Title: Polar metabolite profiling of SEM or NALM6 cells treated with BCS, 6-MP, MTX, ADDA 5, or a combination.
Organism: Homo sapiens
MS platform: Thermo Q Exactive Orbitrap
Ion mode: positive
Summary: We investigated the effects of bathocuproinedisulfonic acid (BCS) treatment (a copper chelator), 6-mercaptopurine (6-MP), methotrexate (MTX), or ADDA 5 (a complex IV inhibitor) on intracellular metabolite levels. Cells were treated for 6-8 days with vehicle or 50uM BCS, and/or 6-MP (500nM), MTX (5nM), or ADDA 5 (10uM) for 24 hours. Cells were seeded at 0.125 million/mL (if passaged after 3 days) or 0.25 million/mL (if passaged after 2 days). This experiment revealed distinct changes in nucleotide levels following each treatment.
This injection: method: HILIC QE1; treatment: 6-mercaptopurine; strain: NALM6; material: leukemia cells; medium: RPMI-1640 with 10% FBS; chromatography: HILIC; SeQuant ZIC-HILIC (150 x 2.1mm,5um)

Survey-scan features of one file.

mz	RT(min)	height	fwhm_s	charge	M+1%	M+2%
518.256	8.64	3.7e5	26	1	30	-
237.108	8.64	2.7e5	19	-	-	-
345.105	8.64	2.2e5	11	-	-	-
435.219	8.64	1.9e5	24	-	-	-
660.146	8.64	1.8e5	11	-	-	-
358.367	8.64	1.8e5	126	-	-	-
386.162	8.64	1.5e5	11	-	-	-
370.167	8.64	1.3e5	39	-	-	-
205.191	8.64	1.2e5	34	-	-	-
146.980	8.64	8.7e4	10	-	-	-
350.156	8.64	6.3e4	15	-	-	-
688.134	8.66	5.4e5	19	-	-	-
438.220	8.66	2.1e5	6	-	-	-
193.053	8.66	1.1e5	8	-	-	-
309.079	8.72	1.5e5	15	-	-	-
170.081	8.72	1.1e5	52	-	-	-
240.107	8.72	1.0e5	8	-	-	-
237.163	8.72	7.4e4	8	-	-	-
135.048	8.74	2.1e5	13	-	-	-
340.079	8.74	1.7e5	15	-	-	-
221.055	8.74	8.9e4	13	-	-	-
131.085	8.74	8.8e4	8	-	-	-
324.085	8.77	1.6e5	11	-	-	-
118.050	8.77	9.9e4	11	-	-	-
272.999	8.77	7.9e4	10	-	-	-
442.036	8.80	1.1e5	13	-	-	-
311.094	8.80	1.1e5	11	-	-	-
124.099	8.80	9.3e4	27	-	-	-
239.138	8.80	7.5e4	11	-	-	-
196.055	8.80	7.0e4	11	-	-	-
308.090	8.82	6.4e5	13	-	-	-
88.039	8.82	6.3e5	11	-	-	-
560.078	8.82	4.9e5	8	-	-	-
261.071	8.82	4.7e5	11	-	-	-
981.141	8.82	4.5e5	10	1	51	-
139.055	8.82	3.9e5	15	-	-	-
760.583	8.82	3.3e5	24	-	-	-
292.113	8.82	2.9e5	23	-	-	-
721.506	8.82	2.8e5	8	-	-	-
454.118	8.82	2.8e5	8	-	-	-
530.054	8.82	2.2e5	11	-	-	-
356.075	8.82	1.9e5	15	-	-	-
689.137	8.82	1.7e5	15	-	-	-
543.024	8.82	1.5e5	15	-	-	-
228.027	8.82	1.0e5	16	-	-	-
230.990	8.82	1.0e5	16	-	-	-
110.060	8.82	6.8e4	13	-	-	-
499.062	8.85	6.6e5	16	1	16	-
431.075	8.85	6.4e5	13	1	27	-
298.096	8.85	5.8e5	26	-	-	-
338.119	8.85	4.5e5	23	-	-	-
154.050	8.85	3.8e5	61	-	-	-
953.153	8.85	3.4e5	8	1	42	-
379.058	8.85	3.1e5	13	-	-	-
437.092	8.85	2.9e5	10	-	-	-
441.059	8.85	2.2e5	13	-	-	-
279.082	8.85	2.2e5	13	-	-	-
310.112	8.85	2.2e5	50	-	-	-
74.023	8.85	1.8e5	32	-	-	-
493.075	8.85	1.7e5	24	-	-	-
376.026	8.85	1.7e5	15	-	-	-
336.140	8.85	1.6e5	10	-	-	-
173.021	8.85	1.5e5	8	-	-	-
475.094	8.85	1.3e5	16	-	-	-
315.080	8.85	1.1e5	23	-	-	-
602.154	8.85	1.0e5	11	-	-	-
411.124	8.85	8.8e4	16	-	-	-
170.044	8.85	8.6e4	19	-	-	-
351.043	8.85	8.1e4	15	-	-	-
346.087	8.85	7.9e4	11	-	-	-
187.023	8.85	7.4e4	15	-	-	-
243.061	8.85	7.2e4	6	-	-	-
90.091	8.85	5.8e4	18	-	-	-
455.072	8.88	1.1e5	15	-	-	-
548.228	8.88	9.3e4	15	-	-	-
519.259	8.88	9.0e4	15	-	-	-
338.156	8.88	8.7e4	27	-	-	-
270.147	8.88	8.2e4	15	-	-	-
452.245	8.88	8.1e4	15	-	-	-
140.126	8.88	7.9e4	11	-	-	-
378.169	8.88	6.8e4	10	-	-	-
135.101	8.88	6.7e4	15	-	-	-
124.097	8.91	2.7e5	10	-	-	-
124.051	8.91	2.2e5	27	-	-	-
163.058	8.93	2.8e5	26	-	-	-
122.060	8.93	1.1e5	26	-	-	-
253.118	8.93	9.6e4	60	-	-	-
368.082	8.96	5.8e5	10	-	-	-
247.092	8.96	4.7e5	24	-	-	-
203.102	8.96	3.8e5	13	-	-	-
100.112	8.96	3.6e5	69	-	-	-
215.074	8.96	2.0e5	13	-	-	-
126.022	8.96	1.9e5	5	-	-	-
173.092	8.96	1.2e5	19	-	-	-
225.086	8.96	1.1e5	11	-	-	-
218.113	8.96	9.7e4	21	-	-	-
118.050	8.96	9.7e4	24	-	-	-
161.082	8.96	9.0e4	18	-	-	-
151.086	8.96	8.3e4	19	-	-	-
213.159	8.96	8.0e4	27	-	-	-
199.079	8.96	8.0e4	26	-	-	-
117.066	8.96	7.9e4	19	-	-	-
389.118	8.96	7.4e4	13	-	-	-
350.015	8.99	1.1e5	16	-	-	-
166.060	9.01	2.2e5	23	-	-	-
339.069	9.01	1.5e5	15	-	-	-
311.108	9.01	8.1e4	19	-	-	-
188.091	9.01	7.3e4	13	-	-	-
169.097	9.01	6.6e4	11	-	-	-
176.081	9.04	8.6e4	19	-	-	-
245.113	9.07	7.1e5	13	-	-	-
428.036	9.07	6.7e5	16	-	-	-
273.119	9.07	5.0e5	13	-	-	-
205.081	9.07	4.0e5	13	-	-	-
178.049	9.07	3.9e5	52	-	-	-
266.086	9.07	3.7e5	62	-	-	-
251.095	9.07	3.7e5	16	-	-	-
248.123	9.07	3.0e5	16	-	-	-
221.076	9.07	2.6e5	58	-	-	-
315.058	9.07	2.5e5	11	-	-	-
302.086	9.07	2.3e5	8	-	-	-
166.127	9.07	2.1e5	19	-	-	-
366.083	9.07	1.6e5	21	-	-	-
384.093	9.07	1.5e5	21	-	-	-
212.043	9.07	1.2e5	10	-	-	-
166.055	9.07	1.2e5	26	-	-	-
277.150	9.07	1.2e5	13	-	-	-
166.057	9.07	1.1e5	13	-	-	-
292.066	9.07	9.6e4	26	-	-	-
449.103	9.07	9.2e4	23	-	-	-
235.056	9.07	8.4e4	11	-	-	-
148.087	9.07	6.4e4	15	-	-	-
166.078	9.09	6.0e5	18	-	-	-
167.068	9.09	5.1e5	18	-	-	-
773.151	9.09	3.3e5	13	1	33	-
276.118	9.09	3.1e5	15	-	-	-
146.044	9.09	3.1e5	45	-	-	-
166.013	9.09	2.6e5	11	-	-	-
391.134	9.09	2.2e5	11	-	-	-
358.097	9.09	2.1e5	27	-	-	-
187.071	9.09	1.9e5	10	-	-	-
164.055	9.09	1.7e5	29	-	-	-
289.102	9.09	1.7e5	44	-	-	-
280.102	9.09	1.6e5	15	-	-	-
448.119	9.09	1.5e5	10	-	-	-
215.066	9.09	1.5e5	13	-	-	-
72.044	9.09	1.3e5	32	-	-	-
292.102	9.09	1.2e5	29	-	-	-
163.071	9.09	1.2e5	32	-	-	-
246.060	9.09	1.2e5	34	-	-	-
228.050	9.09	1.2e5	21	-	-	-
188.102	9.09	1.1e5	19	-	-	-
145.060	9.09	1.1e5	32	-	-	-
230.113	9.09	1.1e5	10	-	-	-
312.092	9.09	9.9e4	36	-	-	-
445.977	9.09	9.8e4	23	-	-	-
283.078	9.09	9.6e4	62	-	-	-
223.092	9.09	9.6e4	11	-	-	-
226.070	9.09	9.5e4	18	-	-	-
378.102	9.09	9.2e4	37	-	-	-
148.066	9.09	8.9e4	23	-	-	-
238.082	9.09	8.7e4	15	-	-	-
423.124	9.09	8.7e4	68	-	-	-
214.090	9.09	8.5e4	26	-	-	-
387.103	9.09	7.6e4	18	-	-	-
140.070	9.09	7.5e4	23	-	-	-
220.071	9.09	7.0e4	11	-	-	-
161.070	9.09	6.1e4	8	-	-	-
124.124	9.12	1.5e5	15	-	-	-
260.052	9.15	1.4e5	8	-	-	-
404.129	9.15	5.8e4	19	-	-	-
405.008	9.17	3.5e5	18	-	-	-
422.035	9.17	1.9e5	18	-	-	-
189.087	9.17	1.8e5	39	-	-	-
166.079	9.20	3.6e5	24	-	-	-
625.114	9.20	1.7e5	14	-	-	-
631.073	9.20	1.0e5	16	-	-	-
545.047	9.20	1.0e5	10	-	-	-
205.089	9.20	1.0e5	16	-	-	-
166.083	9.23	1.1e5	36	-	-	-
386.092	9.23	8.4e4	16	-	-	-
150.127	9.23	8.2e4	21	-	-	-
124.072	9.23	7.2e4	18	-	-	-
367.050	9.25	8.8e4	13	-	-	-
124.039	9.25	8.7e4	18	-	-	-
307.113	9.25	7.3e4	26	-	-	-
131.034	9.28	6.5e5	21	-	-	-
174.039	9.28	3.4e5	21	-	-	-
255.064	9.28	2.4e5	11	-	-	-
190.070	9.28	1.9e5	34	-	-	-
446.093	9.28	1.9e5	29	-	-	-
462.053	9.28	1.7e5	16	-	-	-
385.060	9.28	1.7e5	18	-	-	-
233.084	9.28	1.5e5	37	-	-	-
615.154	9.28	1.5e5	11	-	-	-
184.080	9.28	1.4e5	15	-	-	-
206.044	9.28	1.2e5	26	-	-	-
324.058	9.28	1.2e5	10	-	-	-
420.097	9.28	1.1e5	11	-	-	-
301.066	9.28	1.0e5	29	-	-	-
176.091	9.28	8.2e4	15	-	-	-
272.076	9.28	6.3e4	13	-	-	-
177.087	9.31	6.3e5	24	-	-	-
609.091	9.31	5.1e5	19	1	25	-
630.069	9.31	4.1e5	18	-	-	-
367.097	9.31	3.5e5	75	-	-	-
265.102	9.31	3.5e5	36	-	-	-
428.083	9.31	3.4e5	24	-	-	-
386.119	9.31	3.4e5	13	-	-	-
354.102	9.31	3.0e5	28	-	-	-
264.071	9.31	2.6e5	44	-	-	-
305.097	9.31	2.5e5	18	-	-	-
294.100	9.31	2.5e5	16	-	-	-
113.023	9.31	2.2e5	19	-	-	-
403.118	9.31	2.1e5	16	-	-	-
131.118	9.31	2.1e5	34	-	-	-
224.055	9.31	1.8e5	24	-	-	-
351.102	9.31	1.8e5	32	-	-	-
238.091	9.31	1.8e5	44	-	-	-
240.050	9.31	1.6e5	16	-	-	-
410.073	9.31	1.4e5	24	-	-	-
169.977	9.31	1.4e5	24	-	-	-
444.043	9.31	1.4e5	23	-	-	-
463.118	9.31	1.4e5	23	-	-	-
361.086	9.31	1.2e5	41	-	-	-
348.069	9.31	1.2e5	16	-	-	-
200.055	9.31	1.1e5	63	-	-	-
408.112	9.31	1.1e5	19	-	-	-
378.169	9.31	1.0e5	29	-	-	-
233.026	9.31	9.9e4	6	-	-	-
305.049	9.31	9.8e4	24	-	-	-
786.598	9.31	9.8e4	21	-	-	-
360.113	9.31	9.7e4	18	-	-	-
419.112	9.31	9.6e4	21	-	-	-
433.108	9.31	9.5e4	24	-	-	-
424.107	9.31	9.4e4	21	-	-	-
426.123	9.31	9.2e4	19	-	-	-
396.113	9.31	8.7e4	16	-	-	-
208.081	9.31	8.4e4	40	-	-	-
377.118	9.31	7.8e4	65	-	-	-
286.055	9.31	7.8e4	21	-	-	-
209.076	9.31	7.8e4	13	-	-	-
199.071	9.31	7.6e4	26	-	-	-
215.054	9.31	7.5e4	28	-	-	-
326.107	9.31	7.4e4	28	-	-	-
364.086	9.31	7.3e4	11	-	-	-
406.097	9.31	6.5e4	76	-	-	-
205.060	9.31	6.4e4	13	-	-	-
189.050	9.31	6.3e4	10	-	-	-
452.103	9.31	6.1e4	15	-	-	-
363.102	9.31	5.6e4	19	-	-	-
260.076	9.34	5.4e5	26	-	-	-
332.060	9.34	5.0e5	28	1	13	-
329.061	9.34	3.7e5	15	-	-	-
368.081	9.34	3.7e5	29	-	-	-
390.063	9.34	3.2e5	33	-	-	-
235.092	9.34	2.2e5	15	-	-	-
405.113	9.34	1.4e5	37	-	-	-
225.039	9.34	1.3e5	19	-	-	-
252.071	9.34	1.2e5	29	-	-	-
356.129	9.34	1.1e5	15	-	-	-
365.118	9.34	1.0e5	26	-	-	-
430.108	9.34	9.4e4	67	-	-	-
449.090	9.34	9.3e4	19	-	-	-
335.108	9.34	8.6e4	28	-	-	-
347.108	9.34	8.2e4	21	-	-	-
431.092	9.34	7.8e4	39	-	-	-
356.167	9.34	6.4e4	39	-	-	-
291.082	9.36	6.0e5	16	-	-	-
295.113	9.36	5.2e5	13	-	-	-
407.042	9.36	4.3e5	18	-	-	-
242.065	9.36	4.2e5	26	-	-	-
251.087	9.36	4.1e5	21	-	-	-
384.076	9.36	3.8e5	19	-	-	-
303.082	9.36	3.7e5	36	-	-	-
340.087	9.36	3.6e5	26	-	-	-
324.092	9.36	3.4e5	44	-	-	-
203.066	9.36	3.3e5	44	-	-	-
177.065	9.36	2.9e5	26	-	-	-
236.076	9.36	2.7e5	41	-	-	-
366.066	9.36	2.0e5	21	-	-	-
306.081	9.36	1.8e5	58	-	-	-
273.071	9.36	1.6e5	23	-	-	-
289.055	9.36	1.5e5	18	-	-	-
309.092	9.36	1.4e5	34	-	-	-
208.045	9.36	1.4e5	29	-	-	-
390.102	9.36	1.2e5	23	-	-	-
351.043	9.36	1.1e5	16	-	-	-
169.060	9.36	1.1e5	36	-	-	-
262.103	9.36	1.0e5	39	-	-	-
249.119	9.36	1.0e5	16	-	-	-
532.113	9.36	9.4e4	23	-	-	-
90.091	9.36	8.5e4	32	-	-	-
154.990	9.36	8.5e4	29	-	-	-
343.113	9.36	8.4e4	42	-	-	-
348.055	9.36	8.3e4	23	-	-	-
190.107	9.36	7.5e4	16	-	-	-
84.055	9.36	5.6e4	18	-	-	-
158.044	9.39	2.9e5	29	-	-	-
285.071	9.39	2.7e5	18	-	-	-
188.055	9.39	9.1e4	41	-	-	-
349.054	9.42	2.0e5	11	-	-	-
254.086	9.42	1.3e5	16	-	-	-
137.045	9.42	1.1e5	20	-	-	-
171.040	9.42	1.1e5	26	-	-	-
182.044	9.42	7.6e4	37	-	-	-
113.034	9.42	6.0e4	11	-	-	-
383.092	9.42	5.9e4	21	-	-	-
236.123	9.44	2.3e5	21	-	-	-
168.029	9.44	2.1e5	16	-	-	-
186.039	9.44	1.3e5	24	-	-	-
160.096	9.44	5.3e4	11	-	-	-
270.060	9.44	4.2e4	15	-	-	-
213.047	9.47	1.7e5	16	-	-	-
353.107	9.47	7.5e4	29	-	-	-
522.251	9.47	6.2e4	26	-	-	-
460.038	9.47	6.1e4	10	-	-	-
757.086	9.47	5.9e4	8	-	-	-
141.018	9.47	5.6e4	21	-	-	-
263.123	9.50	5.2e5	16	-	-	-
337.087	9.50	4.8e5	37	-	-	-
244.045	9.50	1.2e5	18	-	-	-
355.097	9.50	1.1e5	16	-	-	-
363.054	9.50	7.8e4	23	-	-	-
314.050	9.50	5.8e4	15	-	-	-
254.120	9.50	4.5e4	24	-	-	-
231.011	9.53	1.4e5	13	-	-	-
209.003	9.53	1.2e5	21	-	-	-
350.119	9.53	1.1e5	26	-	-	-
444.078	9.53	9.2e4	13	-	-	-
186.062	9.53	9.0e4	13	-	-	-
359.069	9.53	5.8e4	21	-	-	-
141.040	9.53	5.4e4	11	-	-	-
338.090	9.58	4.9e4	21	-	-	-
189.196	9.58	4.7e4	21	-	-	-
124.082	9.61	6.6e5	11	-	-	-
314.107	9.61	6.0e5	20	1	10	-
288.071	9.61	1.6e5	18	-	-	-
345.056	9.61	9.4e4	36	-	-	-
218.077	9.61	7.4e4	16	-	-	-
324.058	9.61	6.7e4	8	-	-	-
481.129	9.61	4.9e4	15	-	-	-
170.117	9.61	4.8e4	18	-	-	-
157.097	9.61	4.7e4	8	-	-	-
290.268	9.61	4.4e4	24	-	-	-
428.384	9.63	5.7e4	54	-	-	-
335.073	9.66	3.3e5	13	-	-	-
371.129	9.69	1.6e5	18	-	-	-
340.106	9.69	5.9e4	15	-	-	-
124.051	9.72	1.9e5	28	-	-	-
332.108	9.72	8.4e4	13	-	-	-
445.176	9.72	4.8e4	15	-	-	-
258.071	9.72	3.8e4	11	-	-	-
247.087	9.74	6.6e4	13	-	-	-
248.087	9.74	6.1e4	10	-	-	-
305.141	9.74	4.3e4	26	-	-	-
116.107	9.74	4.0e4	13	-	-	-
339.103	9.77	4.6e5	42	-	-	-
364.098	9.77	3.5e5	29	-	-	-
172.024	9.77	3.3e5	15	-	-	-
197.092	9.77	3.2e5	78	-	-	-
280.066	9.77	1.4e5	13	-	-	-
295.076	9.77	1.0e5	13	-	-	-
214.118	9.77	8.6e4	78	-	-	-
194.044	9.77	6.1e4	122	-	-	-
360.054	9.77	5.9e4	15	-	-	-
433.108	9.77	5.9e4	21	-	-	-
279.082	9.77	4.8e4	16	-	-	-
172.133	9.77	4.7e4	21	-	-	-
426.123	9.77	4.7e4	10	-	-	-
337.135	9.77	4.7e4	28	-	-	-
199.071	9.77	4.5e4	29	-	-	-
223.092	9.77	4.2e4	18	-	-	-
319.076	9.80	4.6e5	13	-	-	-
505.069	9.80	4.0e5	6	-	-	-
230.113	9.80	1.7e5	36	-	-	-
300.069	9.80	1.2e5	11	-	-	-
407.129	9.80	1.1e5	18	-	-	-
261.107	9.80	7.6e4	21	-	-	-
394.097	9.80	7.5e4	16	-	-	-
292.113	9.80	5.6e4	19	-	-	-
131.085	9.80	5.4e4	11	-	-	-
663.451	9.80	5.1e4	13	-	-	-
317.097	9.80	4.9e4	13	-	-	-
260.185	9.80	4.6e4	21	-	-	-
368.100	9.80	4.2e4	8	-	-	-
449.090	9.85	5.1e4	21	-	-	-
369.053	9.88	6.9e5	19	1	14	-
385.027	9.88	8.7e4	19	-	-	-
489.084	9.91	2.5e5	19	-	-	-
418.097	9.91	9.7e4	15	-	-	-
467.101	9.91	9.0e4	18	-	-	-
371.108	9.91	7.5e4	10	-	-	-
435.123	9.91	6.1e4	29	-	-	-
148.079	9.91	6.1e4	13	-	-	-
243.097	9.91	5.5e4	16	-	-	-
436.107	9.91	5.2e4	26	-	-	-
231.097	9.93	7.2e5	7	1	11	-
125.084	9.93	7.1e5	11	-	-	-
249.107	9.93	7.0e5	15	1	10	-
